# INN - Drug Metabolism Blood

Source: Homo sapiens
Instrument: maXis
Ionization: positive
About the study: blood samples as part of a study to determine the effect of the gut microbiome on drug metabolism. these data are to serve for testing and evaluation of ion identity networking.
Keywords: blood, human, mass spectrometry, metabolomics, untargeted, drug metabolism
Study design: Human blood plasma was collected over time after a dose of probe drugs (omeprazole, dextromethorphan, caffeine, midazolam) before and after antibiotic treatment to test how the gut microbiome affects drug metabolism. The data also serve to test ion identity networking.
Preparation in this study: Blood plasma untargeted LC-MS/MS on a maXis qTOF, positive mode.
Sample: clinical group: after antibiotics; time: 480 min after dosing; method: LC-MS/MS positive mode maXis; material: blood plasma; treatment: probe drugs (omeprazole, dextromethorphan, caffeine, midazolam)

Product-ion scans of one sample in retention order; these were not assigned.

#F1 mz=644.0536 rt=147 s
peak_mz | height
--- | ---
229.9235 | 41
263.9323 | 46
276.9190 | 30
306.9254 | 30
376.9316 | 43
382.9350 | 33
433.3088 | 100
440.7456 | 43
474.7704 | 46
498.8635 | 39
526.1489 | 49
584.8973 | 30

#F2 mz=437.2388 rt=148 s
peak_mz | height
--- | ---
132.9905 | 7
232.9227 | 6
256.8966 | 14
267.1357 | 8
288.9286 | 8
296.3633 | 13
311.0394 | 5
318.7928 | 8
324.9916 | 11
325.9097 | 9
328.7267 | 10
334.1062 | 10
337.1119 | 10
347.1842 | 10
376.9276 | 13
378.0949 | 5
437.2411 | 100

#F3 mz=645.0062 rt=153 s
peak_mz | height
--- | ---
280.9799 | 43
307.8235 | 28
390.8282 | 45
406.9197 | 37
444.1671 | 24
468.9414 | 22
472.8655 | 38
482.8564 | 34
486.9328 | 25
494.8031 | 39
495.7667 | 28
535.6646 | 29
558.7134 | 56
574.8363 | 52
633.5435 | 21
642.6473 | 43
645.0146 | 100

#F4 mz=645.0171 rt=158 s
peak_mz | height
--- | ---
82.9441 | 34
173.0917 | 33
250.1168 | 27
290.0152 | 35
302.8529 | 29
310.8545 | 20
338.9571 | 35
347.9211 | 36
348.1570 | 21
372.9708 | 18
416.8801 | 24
433.7181 | 21
473.9560 | 32
484.8344 | 27
485.8311 | 25
496.3589 | 36
533.2080 | 23
542.8048 | 37
586.4538 | 49
600.7876 | 36
602.7216 | 36
645.0142 | 100

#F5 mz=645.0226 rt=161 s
peak_mz | height
--- | ---
80.9479 | 46
260.9592 | 35
301.9569 | 51
340.9535 | 21
349.8101 | 25
441.9882 | 51
472.8510 | 34
478.9153 | 38
485.7465 | 29
496.7521 | 22
502.0817 | 30
526.8192 | 17
543.9548 | 27
546.7963 | 18
553.4752 | 34
645.0237 | 100

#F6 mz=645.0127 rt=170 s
peak_mz | height
--- | ---
135.0031 | 100
192.9804 | 38
301.9810 | 57
311.1030 | 57
325.7979 | 41
336.1969 | 57
358.9589 | 38
360.0357 | 73
373.0895 | 36
398.8662 | 32
484.8276 | 48
493.5312 | 32
507.9343 | 43
508.2545 | 48
511.8184 | 41
560.8560 | 64
563.9119 | 41
598.7960 | 48
641.9407 | 45

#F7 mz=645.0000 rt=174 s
peak_mz | height
--- | ---
267.1218 | 41
292.1177 | 100
303.1642 | 64
370.8591 | 64
370.8926 | 51
402.7774 | 97
404.9548 | 82
430.9585 | 41
440.2000 | 72
444.1370 | 59
449.3642 | 79
452.6725 | 62
494.8373 | 79
540.8052 | 72
567.8945 | 72
582.8593 | 67
608.7682 | 72

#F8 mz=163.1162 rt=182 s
peak_mz | height
--- | ---
86.0022 | 11
98.0096 | 21
110.0413 | 46
113.1022 | 25
118.0278 | 27
119.0451 | 73
122.0511 | 34
128.0517 | 43
129.0513 | 27
131.0539 | 66
134.9786 | 28
137.0576 | 100
138.0601 | 16
139.0533 | 18
140.0574 | 55
142.0630 | 22
142.1698 | 24
149.0648 | 78
151.0672 | 34
152.9888 | 13
160.0663 | 21
161.0373 | 10

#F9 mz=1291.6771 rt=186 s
peak_mz | height
--- | ---
138.0583 | 36
168.0688 | 43
204.0876 | 44
241.0884 | 24
274.0968 | 75
292.1079 | 32
366.1418 | 100
454.1516 | 22
804.3014 | 21
1169.3389 | 24
1203.6564 | 26
1260.7832 | 28
1270.7300 | 24
1282.5958 | 24
1282.8683 | 23
1284.7043 | 27
1285.5386 | 22
1289.1255 | 22

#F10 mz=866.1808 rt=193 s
peak_mz | height
--- | ---
102.0562 | 29
120.0830 | 58
129.1015 | 47
130.0669 | 27
159.0931 | 100
214.1218 | 26
226.1574 | 31
245.1299 | 30
276.1567 | 42
373.2082 | 30
487.2584 | 33
687.3307 | 31
718.8746 | 27
786.4368 | 35
832.2493 | 31
846.1880 | 29
855.8180 | 27
858.1637 | 30
861.9177 | 30
862.2817 | 30
862.3831 | 27
862.5943 | 35

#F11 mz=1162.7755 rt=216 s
peak_mz | height
--- | ---
86.0970 | 44
143.1173 | 38
168.0684 | 30
204.0902 | 100
226.1238 | 32
284.1284 | 65
366.1376 | 69
631.8248 | 31
656.5961 | 58
684.8708 | 35
685.1104 | 37
780.3787 | 39
1120.9117 | 28
1142.6029 | 36
1148.9611 | 29
1150.9586 | 40
1154.4518 | 34
1154.7250 | 33
1159.7501 | 30
1159.9017 | 35
1160.3407 | 31
1160.4192 | 30

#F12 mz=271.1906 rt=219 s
peak_mz | height
--- | ---
133.9361 | 4
156.1127 | 5
167.8537 | 4
230.2514 | 2
237.1693 | 3
256.2715 | 5
265.9685 | 6
271.1921 | 100

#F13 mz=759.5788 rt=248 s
peak_mz | height
--- | ---
121.0917 | 7
125.0009 | 6
169.1046 | 8
173.8907 | 6
184.0759 | 100
185.0773 | 8
237.1201 | 7
264.0372 | 6
373.2136 | 8
514.2520 | 6
530.1307 | 5
534.2924 | 6
560.3112 | 10
584.6403 | 9
593.3119 | 7
626.7911 | 7
641.6413 | 7
645.0236 | 8
667.8419 | 7
702.7901 | 7
723.9833 | 7
759.5685 | 21

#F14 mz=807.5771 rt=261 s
peak_mz | height
--- | ---
143.1192 | 8
147.0104 | 7
184.0760 | 100
184.1486 | 7
185.0825 | 11
210.1573 | 6
217.0805 | 8
455.1699 | 9
550.3369 | 7
598.6539 | 7
619.6912 | 6
658.0468 | 6
670.2745 | 6
684.8544 | 8
686.9730 | 6
695.9561 | 6
745.4722 | 8
751.0372 | 6
784.5619 | 7
786.0099 | 6
795.6863 | 12
807.5654 | 23

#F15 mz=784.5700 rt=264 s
peak_mz | height
--- | ---
83.0224 | 7
178.1216 | 8
184.0745 | 100
185.0766 | 7
242.0858 | 7
247.1583 | 7
263.2348 | 7
348.1967 | 7
367.1999 | 7
546.9839 | 8
575.4987 | 7
610.6109 | 11
625.2116 | 7
656.9379 | 8
697.0419 | 7
704.9857 | 8
722.4736 | 8
731.8740 | 7
780.5594 | 9
781.5341 | 9
782.5593 | 32
784.5801 | 21

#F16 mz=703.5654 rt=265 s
peak_mz | height
--- | ---
125.0020 | 17
158.9653 | 9
176.0030 | 5
184.0761 | 100
185.0739 | 9
186.0785 | 6
225.1421 | 12
265.2089 | 9
315.1686 | 5
420.6527 | 6
430.4185 | 7
434.8065 | 8
533.8987 | 7
571.1227 | 6
588.9565 | 6
603.7162 | 9
625.5883 | 7
634.5662 | 6
637.5703 | 5
644.0101 | 21
657.8248 | 6
664.6876 | 7

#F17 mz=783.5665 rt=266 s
peak_mz | height
--- | ---
146.9813 | 6
153.0736 | 7
178.9384 | 6
184.0763 | 100
185.0837 | 11
250.1316 | 8
292.1765 | 7
448.7452 | 7
449.2258 | 7
459.2393 | 9
525.6031 | 7
546.8447 | 7
583.9481 | 7
597.4921 | 14
598.4727 | 10
611.0092 | 7
662.1626 | 6
668.5710 | 6
698.2452 | 7
721.4944 | 7
780.5406 | 16
783.5670 | 14

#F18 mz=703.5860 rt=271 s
peak_mz | height
--- | ---
184.0733 | 100
297.9071 | 6
356.8410 | 8
385.9784 | 7
465.7657 | 9
487.7656 | 10
525.9952 | 8
529.7518 | 9
546.6645 | 7
568.6320 | 7
571.3168 | 7
594.6808 | 8
601.6640 | 9
616.6819 | 9
622.9616 | 5
623.8434 | 6
635.6117 | 6
639.6989 | 5
644.0187 | 14
656.0213 | 5
664.6068 | 7
700.4279 | 6

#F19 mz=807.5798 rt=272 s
peak_mz | height
--- | ---
184.0749 | 100
185.0800 | 5
186.0750 | 5
235.8515 | 5
258.8474 | 4
369.0705 | 5
370.8607 | 5
626.6239 | 7
649.1467 | 4
661.4704 | 6
721.5014 | 5
729.2708 | 7
730.0753 | 6
738.4570 | 5
762.8262 | 5
764.0281 | 4
769.8813 | 4
773.8957 | 5
779.1346 | 6
784.1487 | 7
805.9710 | 5
807.5692 | 25

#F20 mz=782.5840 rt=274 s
peak_mz | height
--- | ---
120.0835 | 6
146.9851 | 5
184.0751 | 100
288.9323 | 3
422.0544 | 4
422.4904 | 5
425.8207 | 4
475.3972 | 4
522.3526 | 5
575.5029 | 7
576.5203 | 7
578.7858 | 3
610.7276 | 4
632.7344 | 3
638.9045 | 4
685.7983 | 3
692.5382 | 3
716.8162 | 4
722.4724 | 8
741.1939 | 4
742.0002 | 4
780.5349 | 9

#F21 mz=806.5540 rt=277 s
peak_mz | height
--- | ---
89.0660 | 5
135.0211 | 4
146.9895 | 3
183.1136 | 5
184.0758 | 100
185.0745 | 9
198.0045 | 4
265.9947 | 4
496.3286 | 3
507.3730 | 5
522.2848 | 3
623.5110 | 4
624.4615 | 3
651.9872 | 4
681.8738 | 3
719.4672 | 4
735.3961 | 4
748.4945 | 3
786.0063 | 3
799.6949 | 3
804.5198 | 3
806.5657 | 38

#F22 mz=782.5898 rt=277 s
peak_mz | height
--- | ---
146.9805 | 4
184.0752 | 100
185.0825 | 5
186.0772 | 4
221.2237 | 4
239.1466 | 3
246.2379 | 6
256.0392 | 6
261.9047 | 4
306.2838 | 3
338.6949 | 7
484.8697 | 4
514.6928 | 3
544.2840 | 5
597.4883 | 7
598.5594 | 3
692.8951 | 4
703.5674 | 4
722.4824 | 5
770.4782 | 5
780.5513 | 20
782.5815 | 21

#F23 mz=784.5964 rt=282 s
peak_mz | height
--- | ---
183.9588 | 2
184.0762 | 100
184.1205 | 2
185.0780 | 6
434.0697 | 3
579.4285 | 2
598.4798 | 4
780.5500 | 4
781.5539 | 11
782.5637 | 26

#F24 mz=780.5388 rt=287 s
peak_mz | height
--- | ---
146.9829 | 3
158.9635 | 3
180.9901 | 3
184.0756 | 100
184.1173 | 3
185.0803 | 5
386.2786 | 6
389.8556 | 3
393.2991 | 5
502.3251 | 3
503.3164 | 3
510.3224 | 4
546.7764 | 3
575.4942 | 4
597.4933 | 8
664.0227 | 4
719.4633 | 5
721.4731 | 10
735.3568 | 4
759.0805 | 4
768.4325 | 3
777.5743 | 5

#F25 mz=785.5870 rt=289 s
peak_mz | height
--- | ---
184.0752 | 100
185.0796 | 3
781.5534 | 3
782.5657 | 12
783.5856 | 5

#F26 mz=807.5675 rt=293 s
peak_mz | height
--- | ---
184.0750 | 100
185.0764 | 3
747.4808 | 4
805.5432 | 2
807.5661 | 13

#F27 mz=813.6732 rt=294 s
peak_mz | height
--- | ---
86.0919 | 3
184.0751 | 100
185.0758 | 9
186.0806 | 3
187.0891 | 3
226.1141 | 4
265.2760 | 3
265.9904 | 3
336.0193 | 3
528.6934 | 3
548.6317 | 3
579.7042 | 2
587.6180 | 2
605.5496 | 3
753.0240 | 3
755.4831 | 4
799.5613 | 2
809.5824 | 9
810.5827 | 11
811.6735 | 9
811.7650 | 2
813.6843 | 14

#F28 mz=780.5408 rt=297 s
peak_mz | height
--- | ---
87.0973 | 2
98.9871 | 3
184.0744 | 100
185.0783 | 5
479.2667 | 2
556.6551 | 3
597.4882 | 7
598.4819 | 3
721.4847 | 2
723.4875 | 3
754.2842 | 2
771.0012 | 2
780.5401 | 26

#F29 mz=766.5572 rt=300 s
peak_mz | height
--- | ---
157.1048 | 5
184.0768 | 100
203.1806 | 5
237.9187 | 7
265.8285 | 5
341.3040 | 7
383.1943 | 5
425.1415 | 6
464.3199 | 8
495.6658 | 5
505.4966 | 7
559.5267 | 5
627.5405 | 51
628.5404 | 7
634.5669 | 6
665.6116 | 6
677.5117 | 6
681.6199 | 6
689.5634 | 6
756.5501 | 5
757.4053 | 5
764.6068 | 8

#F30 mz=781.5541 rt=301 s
peak_mz | height
--- | ---
125.0000 | 3
146.9809 | 4
184.0750 | 100
185.0820 | 7
575.4966 | 4
597.4821 | 7
598.4875 | 2
598.5356 | 2
721.4807 | 10
722.4600 | 3
778.5359 | 3
779.5335 | 2
781.5627 | 13
